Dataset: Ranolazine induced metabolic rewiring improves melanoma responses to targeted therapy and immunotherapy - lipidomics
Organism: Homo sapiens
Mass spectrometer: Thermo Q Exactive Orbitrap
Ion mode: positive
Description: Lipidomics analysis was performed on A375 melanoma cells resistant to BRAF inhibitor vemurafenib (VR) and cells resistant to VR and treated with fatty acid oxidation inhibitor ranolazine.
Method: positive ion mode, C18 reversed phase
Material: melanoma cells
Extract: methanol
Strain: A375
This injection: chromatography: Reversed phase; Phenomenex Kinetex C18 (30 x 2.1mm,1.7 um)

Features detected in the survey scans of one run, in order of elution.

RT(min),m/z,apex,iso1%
4.64,266.1391,3.3e4,-
4.64,303.1807,3.2e4,-
4.67,201.1125,8.3e4,-
4.67,241.1074,7.2e4,-
4.67,229.1075,6.6e4,-
4.67,262.1654,5.3e4,-
4.67,240.1234,4.5e4,-
4.67,324.2020,4.3e4,-
4.67,254.1391,4.2e4,-
4.67,125.0600,4.1e4,-
4.67,381.3371,3.7e4,-
4.67,288.1446,3.7e4,-
4.67,198.1129,3.6e4,-
4.67,325.2379,3.5e4,-
4.67,434.3123,3.4e4,-
4.67,342.1913,3.4e4,-
4.67,167.1433,3.3e4,-
4.67,316.2122,3.0e4,-
4.69,350.1813,3.8e4,-
4.69,284.1497,3.8e4,-
4.69,125.0964,3.7e4,-
4.69,367.2486,3.7e4,-
4.69,518.2971,3.5e4,-
4.69,337.1644,3.3e4,-
4.71,272.1497,5.5e4,-
4.71,215.0918,4.6e4,-
4.71,216.1235,4.2e4,-
4.71,344.2071,3.9e4,-
4.71,444.2586,3.8e4,-
4.71,411.2381,3.7e4,-
4.71,271.0509,3.4e4,-
4.71,450.2349,3.2e4,-
4.73,377.1967,1.0e5,-
4.73,264.1445,4.7e4,-
4.75,210.1339,2.0e5,-
4.75,343.2959,1.2e5,-
4.75,171.0655,8.7e4,-
4.75,214.1077,3.4e4,-
4.77,166.0865,1.3e5,-
4.77,212.0590,8.7e4,-
4.77,332.3315,6.4e4,-
4.77,290.2693,3.0e4,-
4.80,277.2853,2.4e5,16
4.80,219.0907,1.7e5,-
4.80,200.0597,1.7e5,-
4.80,203.1131,1.4e5,-
4.80,399.1782,1.3e5,-
4.80,199.0015,1.2e5,-
4.80,283.1173,4.7e4,-
4.80,236.2358,4.6e4,-
4.80,250.2515,4.3e4,-
4.80,271.1168,4.1e4,-
4.80,345.1537,3.1e4,-
4.82,193.1914,3.0e5,-
4.82,365.1060,2.0e5,-
4.82,207.2070,1.8e5,-
4.82,179.1757,9.2e4,-
4.82,341.1599,5.6e4,-
4.82,297.1335,5.6e4,-
4.82,133.1358,5.3e4,-
4.82,339.1422,4.9e4,-
4.82,295.1157,4.4e4,-
4.82,253.1055,3.3e4,-
4.84,230.2482,1.0e5,-
4.84,132.1438,9.9e4,-
4.84,786.6008,4.9e4,-
4.84,761.5890,4.7e4,-
4.84,746.5705,3.8e4,-
4.84,732.5545,3.3e4,-
4.84,142.9388,2.5e4,-
4.84,160.1698,2.2e4,-
4.86,164.9207,1.2e5,-
